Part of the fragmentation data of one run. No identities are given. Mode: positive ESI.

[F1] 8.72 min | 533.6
  533.6 42
  531.6 35
  531.5 46
  531.4 32
  513.6 31
  442.6 34
  256.9 58
  255.8 100
  202.1 31
  122.8 32

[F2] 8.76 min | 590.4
  590.4 100
  588.5 32
  587.6 33
  587.4 30
  586.5 29
  554.0 35
  479.5 31
  477.5 28
  103.9 26
  74.3 26

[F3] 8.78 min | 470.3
  378.7 21
  270.8 21
  268.8 22
  211.9 42
  172.8 29
  171.8 100
  170.8 22
  154.9 20
  152.8 32
  115.9 44

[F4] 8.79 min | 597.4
  597.6 30
  597.4 100
  595.4 31
  593.4 39
  425.6 39
  400.7 32
  379.7 29
  204.8 32
  181.8 31
  46.8 34

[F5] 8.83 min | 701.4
  698.3 15
  340.7 21
  339.7 30
  338.7 100
  308.8 16
  226.6 18
  194.7 16
  183.8 68
  180.8 17
  53.1 17

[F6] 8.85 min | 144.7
  133.7 23
  131.8 21
  131.8 14
  131.7 18
  121.8 100
  105.8 16
  103.8 22
  87.1 23

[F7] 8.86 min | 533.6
  533.6 33
  533.4 22
  532.0 24
  531.6 35
  531.5 25
  530.5 33
  530.5 25
  283.8 52
  256.8 22
  255.9 100

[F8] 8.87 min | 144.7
  141.5 25
  131.8 100
  128.8 57
  123.8 46
  121.8 42
  103.8 38
  50.5 34

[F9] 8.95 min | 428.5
  352.5 40
  310.8 35
  266.7 26
  264.7 36
  228.6 26
  178.8 30
  164.7 24
  158.7 100
  127.9 27
  61.9 26

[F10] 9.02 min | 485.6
  485.5 100
  374.6 8
  373.6 43
  311.8 7
  261.7 15
  243.7 6
  212.7 7
  167.2 7
  148.8 7
  147.9 7

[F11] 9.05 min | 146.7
  133.9 31
  132.9 100
  132.7 15
  130.8 39
  121.8 31
  103.8 39
  94.9 44

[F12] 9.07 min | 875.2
  487.6 8
  486.6 47
  485.6 100
  413.6 11
  412.6 32
  226.6 6
  214.8 4
  183.8 9
  144.0 4

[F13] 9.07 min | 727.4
  684.1 20
  683.1 22
  682.1 29
  412.6 14
  392.6 15
  391.6 29
  390.6 100
  366.7 20
  306.8 10
  183.8 82

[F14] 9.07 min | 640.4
  640.4 45
  638.4 21
  637.5 20
  571.4 22
  477.5 22
  476.5 100
  337.8 24
  334.6 27
  317.7 32
  316.7 40

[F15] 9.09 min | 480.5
  478.6 14
  477.5 14
  476.6 13
  413.6 17
  412.6 100
  301.7 16
  300.7 42
  221.8 12
  193.8 19
  188.7 17

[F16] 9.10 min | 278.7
  204.8 34
  196.7 35
  164.7 34
  150.8 29
  148.8 100
  147.7 38
  120.2 30
  102.8 43
  74.0 46
  49.8 35

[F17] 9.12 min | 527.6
  413.6 8
  412.6 11
  390.6 14
  310.8 22
  296.8 8
  284.8 8
  283.8 26
  282.8 100
  255.9 10
  241.9 10

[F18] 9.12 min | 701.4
  560.6 28
  549.6 21
  390.7 32
  363.7 36
  359.7 29
  339.7 39
  338.7 100
  264.8 25
  226.6 37
  183.8 32

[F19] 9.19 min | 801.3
  801.3 52
  742.3 27
  619.5 13
  366.7 17
  364.7 15
  337.8 17
  239.7 13
  221.8 45
  183.8 100
  154.8 18

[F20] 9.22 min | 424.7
  424.7 100
  336.6 9
  280.4 8
  279.5 11
  278.3 9
  275.2 9
  257.6 9
  223.7 11
  166.7 9
  126.9 9

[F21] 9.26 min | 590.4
  590.4 100
  590.1 19
  488.6 19
  480.5 17
  478.5 40
  394.5 17
  246.7 16
  210.7 24
  208.7 15
  148.8 21

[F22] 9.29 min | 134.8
  121.9 56
  121.9 31
  121.9 38
  121.6 27
  120.9 12
  120.9 100
  119.9 73
  106.9 29
  105.9 40
  46.1 10

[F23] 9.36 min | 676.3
  676.3 81
  674.4 49
  673.4 100
  564.4 28
  533.6 31
  515.6 33
  499.7 33
  312.8 41
  293.7 32
  284.8 33

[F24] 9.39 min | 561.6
  561.6 73
  558.5 37
  420.2 20
  311.8 30
  283.8 100
  282.8 25
  255.8 62
  194.8 20
  140.9 24
  100.3 24

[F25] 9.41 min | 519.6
  519.6 46
  407.6 24
  406.6 20
  385.6 20
  297.8 20
  295.7 69
  249.7 100
  231.8 20
  228.4 20
  148.1 22

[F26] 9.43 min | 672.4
  670.4 8
  519.7 20
  518.7 33
  517.7 100
  500.7 22
  499.7 36
  293.7 17
  261.8 13
  251.7 9
  250.7 12

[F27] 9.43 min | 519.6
  519.6 31
  516.6 30
  456.7 28
  295.7 37
  249.7 100
  236.7 22
  208.8 38
  190.8 23
  189.8 47
  158.7 23

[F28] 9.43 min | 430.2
  430.6 42
  430.5 38
  386.8 29
  380.6 36
  360.6 39
  226.6 100
  158.7 84
  135.7 29
  123.7 32
  90.8 31

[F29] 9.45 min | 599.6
  599.6 52
  599.4 31
  311.8 27
  310.8 100
  283.8 22
  282.8 97
  280.7 29
  224.7 66
  196.8 29
  160.7 19

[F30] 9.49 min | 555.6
  555.6 14
  311.8 19
  310.8 100
  283.8 11
  282.8 49

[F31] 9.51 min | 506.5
  506.5 100
  506.5 47
  504.6 41
  504.5 99
  504.5 35
  503.6 46
  484.6 33
  392.6 93
  364.6 32
  280.6 36

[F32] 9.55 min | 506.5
  506.6 23
  506.5 100
  504.5 79
  395.6 23
  394.6 35
  318.7 23
  242.4 22
  220.6 29
  106.9 22
  50.9 22

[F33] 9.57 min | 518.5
  518.5 100
  414.3 6
  408.6 9
  407.6 7
  406.6 42
  405.7 6
  294.6 12
  190.9 7
  178.8 6
  106.8 7

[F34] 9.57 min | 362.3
  362.7 51
  360.6 43
  359.8 43
  302.7 53
  293.7 45
  226.6 100
  220.7 49
  205.2 42
  158.7 83
  152.2 49

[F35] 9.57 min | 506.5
  506.5 38
  506.5 68
  504.5 100
  503.5 29
  503.4 23
  416.2 25
  374.6 22
  225.9 22
  182.8 23
  104.9 27

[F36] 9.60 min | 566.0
  565.6 40
  564.5 30
  564.4 34
  562.5 41
  538.5 27
  440.6 27
  226.6 100
  194.3 27
  158.7 59
  86.4 26

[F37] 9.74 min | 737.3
  734.3 47
  733.3 100
  732.3 82
  673.4 24
  596.5 26
  555.6 25
  362.7 33
  360.7 33
  183.8 77
  163.7 28

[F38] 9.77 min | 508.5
  508.5 100
  506.5 53
  505.5 32
  504.5 31
  468.5 33
  396.6 30
  259.7 23
  172.6 23
  134.8 28
  106.7 23

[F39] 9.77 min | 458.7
  458.7 100
  458.6 50
  455.6 28
  391.6 27
  256.7 28
  235.9 31
  196.8 35
  190.8 37
  175.8 27
  154.8 28

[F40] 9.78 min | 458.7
  458.7 100
  458.6 26
  447.6 22
  374.5 22
  332.6 20
  321.7 18
  268.6 27
  158.8 19
  152.8 18
  106.9 18

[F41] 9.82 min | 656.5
  656.5 37
  656.4 40
  654.4 34
  652.4 35
  518.6 42
  517.6 79
  500.7 49
  499.7 100
  172.8 35
  83.7 31

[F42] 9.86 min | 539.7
  539.7 100
  311.8 19
  310.8 82
  310.7 14
  283.8 25
  282.8 14
  263.8 13
  255.8 67
  237.0 15
  210.8 13

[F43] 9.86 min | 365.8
  362.7 48
  283.8 48
  267.3 48
  263.8 77
  250.7 50
  149.8 49
  139.9 56
  134.9 48
  120.9 55
  96.9 100

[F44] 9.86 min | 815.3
  815.3 100
  813.2 49
  812.2 33
  755.3 44
  754.3 36
  754.3 28
  472.6 40
  229.8 27
  226.6 28
  183.8 46

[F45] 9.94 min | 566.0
  562.4 30
  561.4 16
  311.8 32
  310.8 29
  285.8 16
  283.8 50
  269.7 17
  226.6 100
  208.5 17
  158.7 19

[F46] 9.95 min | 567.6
  567.6 50
  563.5 15
  312.8 11
  311.8 23
  310.8 38
  283.8 36
  282.8 25
  250.7 14
  226.6 100
  158.7 24

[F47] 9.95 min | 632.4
  632.4 61
  632.3 34
  629.6 21
  629.4 14
  628.5 24
  294.5 14
  294.5 20
  226.6 100
  200.1 14
  158.7 22

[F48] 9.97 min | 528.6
  528.6 100
  526.6 39
  525.0 9
  391.6 9
  329.8 10
  329.7 10
  260.6 11
  226.6 9
  194.8 10
  60.4 11

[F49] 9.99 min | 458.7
  458.7 100
  458.6 52
  456.6 43
  455.7 44
  378.8 44
  373.6 48
  336.6 44
  262.7 45
  162.9 45
  155.6 43

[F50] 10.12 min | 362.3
  362.7 23
  362.7 18
  362.6 34
  360.7 38
  360.6 23
  359.6 23
  301.7 16
  226.6 30
  163.8 16
  158.7 100

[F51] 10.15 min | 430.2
  355.7 27
  226.6 40
  175.8 28
  164.8 43
  158.7 100
  144.9 27
  136.8 29
  116.2 29
  90.8 32
  70.0 29

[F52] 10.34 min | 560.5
  560.5 100
  558.6 27
  558.5 22
  557.6 17
  556.6 20
  556.5 18
  556.5 16
  449.5 21
  448.5 31
  311.8 18

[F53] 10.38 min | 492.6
  492.6 100
  492.5 13
  490.5 23
  382.7 14
  380.6 80
  280.7 11
  268.7 43
  199.0 12
  158.7 11
  105.8 11

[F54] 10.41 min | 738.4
  738.4 100
  736.3 64
  725.4 41
  697.3 42
  574.5 96
  390.6 42
  364.7 52
  307.7 46
  226.6 57
  183.8 65

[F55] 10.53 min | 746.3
  746.3 100
  744.3 70
  743.4 44
  743.3 76
  743.3 76
  743.2 51
  742.3 54
  742.2 50
  741.3 42
  183.8 62

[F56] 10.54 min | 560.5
  560.5 29
  558.6 49
  558.5 54
  558.5 26
  557.6 100
  556.6 39
  524.5 28
  448.6 68
  226.6 28
  158.7 31

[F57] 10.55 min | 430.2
  430.6 36
  430.6 48
  382.7 39
  366.6 36
  344.6 33
  332.6 33
  318.7 33
  226.6 77
  204.7 33
  158.7 100

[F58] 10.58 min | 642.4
  642.5 7
  642.5 7
  642.5 8
  640.5 7
  638.6 8
  638.5 8
  576.5 18
  575.5 30
  574.5 100
  462.5 9

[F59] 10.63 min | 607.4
  607.4 100
  604.4 19
  603.9 16
  603.5 18
  546.5 16
  332.7 16
  283.8 25
  282.8 44
  248.8 15
  192.8 30

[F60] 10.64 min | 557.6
  557.6 53
  555.6 38
  554.6 82
  414.7 45
  310.8 100
  304.7 33
  282.8 50
  202.7 33
  180.8 35
  180.8 37

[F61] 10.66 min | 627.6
  627.6 99
  624.6 39
  624.3 41
  311.8 52
  310.8 100
  297.8 31
  282.8 94
  252.9 31
  226.6 29
  216.6 30

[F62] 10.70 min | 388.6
  388.6 100
  385.6 22
  346.7 24
  276.7 24
  252.7 19
  223.8 23
  207.5 19
  179.7 23
  178.7 20
  161.9 21

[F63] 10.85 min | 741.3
  741.4 53
  741.3 100
  741.3 75
  739.2 71
  738.5 58
  738.3 79
  669.5 68
  365.7 66
  364.7 75
  226.6 66

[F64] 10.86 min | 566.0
  565.9 10
  562.4 19
  311.8 10
  310.8 19
  283.8 38
  260.8 19
  226.6 100
  170.6 10
  158.7 38
  47.7 10

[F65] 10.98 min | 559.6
  559.6 100
  557.6 13
  556.6 16
  556.4 13
  541.3 13
  416.7 12
  413.3 15
  402.6 13
  216.6 17
  158.7 31

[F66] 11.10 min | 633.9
  632.0 14
  631.1 19
  630.5 11
  630.4 12
  630.0 13
  430.2 20
  362.3 61
  226.6 100
  226.2 9
  158.7 11

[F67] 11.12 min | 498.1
  346.6 24
  316.6 25
  230.5 21
  226.6 78
  201.5 21
  196.8 26
  163.0 21
  158.7 100
  99.4 23
  62.4 24

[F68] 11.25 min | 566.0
  564.4 7
  562.4 10
  548.4 7
  362.3 7
  310.8 15
  283.8 9
  227.6 7
  226.6 100
  187.1 8
  158.7 24

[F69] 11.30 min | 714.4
  711.5 12
  648.5 18
  647.5 29
  646.5 100
  555.6 20
  495.5 12
  338.7 15
  276.7 12
  226.6 12
  194.7 11

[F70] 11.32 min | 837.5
  837.3 31
  835.2 16
  566.0 31
  430.2 100
  429.7 17
  362.3 60
  361.6 18
  226.6 75
  174.8 31
  172.8 45

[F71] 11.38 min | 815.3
  815.3 100
  813.4 65
  813.3 63
  684.3 93
  608.4 74
  430.2 99
  226.6 68
  155.9 54
  150.9 53
  149.9 79

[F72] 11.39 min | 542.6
  542.6 100
  542.6 22
  542.5 31
  540.6 22
  540.4 22
  539.6 22
  538.6 20
  505.5 23
  497.7 23
  158.7 21

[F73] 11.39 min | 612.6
  612.6 100
  610.6 11
  610.5 25
  610.3 16
  609.6 11
  608.4 12
  608.3 11
  283.8 13
  282.8 42
  182.9 14

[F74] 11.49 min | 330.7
  330.7 100
  327.8 22
  274.7 25
  262.7 26
  253.7 10
  241.8 30
  239.9 18
  233.5 12
  197.8 28
  118.9 38

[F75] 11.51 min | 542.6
  542.6 100
  542.6 49
  540.6 90
  540.6 48
  540.6 41
  539.7 60
  539.6 49
  456.7 38
  226.6 56
  59.1 37

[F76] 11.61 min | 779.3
  779.3 14
  362.3 16
  306.5 12
  272.7 13
  226.6 20
  193.2 14
  183.8 100
  160.7 16
  127.9 12
  47.1 15

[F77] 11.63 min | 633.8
  633.5 10
  630.5 7
  630.5 12
  444.6 7
  310.8 13
  244.6 7
  228.6 9
  226.6 100
  158.7 19
  122.9 7

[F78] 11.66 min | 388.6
  388.6 100
  310.6 21
  278.6 23
  274.7 21
  252.7 21
  192.8 23
  190.8 19
  175.8 19
  171.8 21
  111.0 26

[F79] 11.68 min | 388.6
  388.6 100
  388.6 16
  386.6 20
  330.7 15
  319.7 15
  315.3 17
  295.8 13
  290.7 17
  178.7 19
  56.1 15

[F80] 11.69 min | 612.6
  612.6 100
  612.4 39
  612.3 49
  609.4 66
  608.8 40
  546.6 39
  282.8 45
  276.7 38
  226.6 53
  172.3 47

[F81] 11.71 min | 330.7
  330.7 100
  328.7 77
  270.8 34
  260.7 40
  239.1 54
  235.0 51
  202.7 33
  164.7 30
  81.7 46
  66.8 50

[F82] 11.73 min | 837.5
  837.4 16
  772.2 16
  566.0 24
  498.1 36
  430.2 100
  362.3 62
  294.5 14
  226.6 55
  183.8 17
  158.7 16

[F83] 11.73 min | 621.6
  621.6 88
  621.5 40
  621.3 39
  618.4 52
  617.6 42
  337.8 45
  318.7 36
  310.8 32
  310.8 49
  226.6 100

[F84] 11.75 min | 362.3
  362.6 36
  360.7 43
  360.6 100
  360.6 51
  332.6 40
  316.7 42
  288.7 40
  160.8 33
  158.7 94
  154.8 41

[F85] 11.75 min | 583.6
  583.6 43
  583.5 26
  550.9 33
  357.7 26
  311.8 35
  310.8 100
  282.8 88
  242.5 30
  226.6 58
  107.8 42

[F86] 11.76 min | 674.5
  672.4 44
  670.5 55
  670.5 49
  559.5 30
  519.7 100
  501.7 33
  458.7 34
  279.8 51
  226.6 33
  116.9 38

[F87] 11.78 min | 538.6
  538.6 100
  536.4 33
  536.4 22
  536.0 22
  535.5 22
  474.6 22
  406.3 22
  382.2 22
  212.8 24
  158.7 23

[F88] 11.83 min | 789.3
  789.3 47
  784.4 44
  784.3 48
  731.3 48
  730.3 60
  719.4 45
  718.3 63
  446.2 54
  226.6 100
  183.8 57

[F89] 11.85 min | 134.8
  131.9 18
  120.9 100
  120.7 19
  119.9 42
  118.1 33
  117.9 24
  109.3 28
  105.9 27
  79.4 26
  60.7 23

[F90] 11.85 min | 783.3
  783.4 21
  780.5 29
  780.3 40
  779.3 19
  778.4 24
  404.6 36
  362.3 23
  352.3 19
  226.6 57
  183.8 100

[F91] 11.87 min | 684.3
  684.6 14
  684.5 13
  684.4 14
  684.3 100
  681.5 12
  541.6 18
  354.5 15
  340.5 14
  238.7 15
  158.7 13

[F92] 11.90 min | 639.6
  639.6 100
  581.2 27
  439.4 28
  398.7 27
  310.8 27
  248.7 26
  226.6 32
  158.4 26
  150.7 26
  149.9 26

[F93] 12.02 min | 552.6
  552.6 100
  550.8 30
  550.7 34
  550.5 36
  519.5 26
  386.3 27
  364.7 26
  226.6 40
  189.0 30
  164.6 31

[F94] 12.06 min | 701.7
  698.5 10
  698.4 10
  641.4 9
  430.2 15
  362.3 45
  294.5 11
  226.6 100
  219.8 9
  194.7 10
  158.7 26

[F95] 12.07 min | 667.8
  667.5 45
  664.5 43
  664.4 57
  633.9 27
  524.5 31
  464.5 31
  430.2 72
  420.2 30
  392.4 27
  226.6 100

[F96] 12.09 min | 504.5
  504.5 100
  502.6 56
  502.5 86
  502.5 55
  501.6 66
  466.6 57
  434.6 44
  415.8 43
  247.8 44
  171.9 43

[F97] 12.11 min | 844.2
  844.2 100
  842.4 14
  842.3 12
  841.3 11
  839.3 15
  772.3 14
  637.6 11
  572.2 10
  294.6 12
  226.6 44

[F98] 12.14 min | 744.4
  744.4 100
  742.4 20
  742.2 19
  741.5 25
  741.4 21
  430.2 26
  364.7 16
  226.6 25
  158.7 18
  67.3 16

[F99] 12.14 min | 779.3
  779.3 23
  777.3 13
  404.7 17
  286.7 12
  216.6 11
  184.8 12
  183.8 100
  138.0 13
  134.9 12
  57.6 12

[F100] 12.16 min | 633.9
  631.5 8
  630.5 7
  430.2 11
  362.3 7
  310.8 7
  227.6 7
  226.6 100
  158.7 27
  72.8 7
  60.1 7

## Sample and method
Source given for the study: Bryozoans and Tunicates
Instrument: maXis
Preparation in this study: Extracted with ethyl acetate and methanol; UPLC-MS/MS on a Bruker maXis qTOF.
Study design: Benthic interaction samples (mostly bryozoans and tunicates) were collected from ARMS plates in Moorea.
Run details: extract: ethyl acetate and methanol; setting: ARMS plates, Moorea, Pacific Ocean; method: UPLC-MS/MS qTOF maXis
Data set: Moorea Interactions 2014 UPLC-MS/MS qTOF Maxis
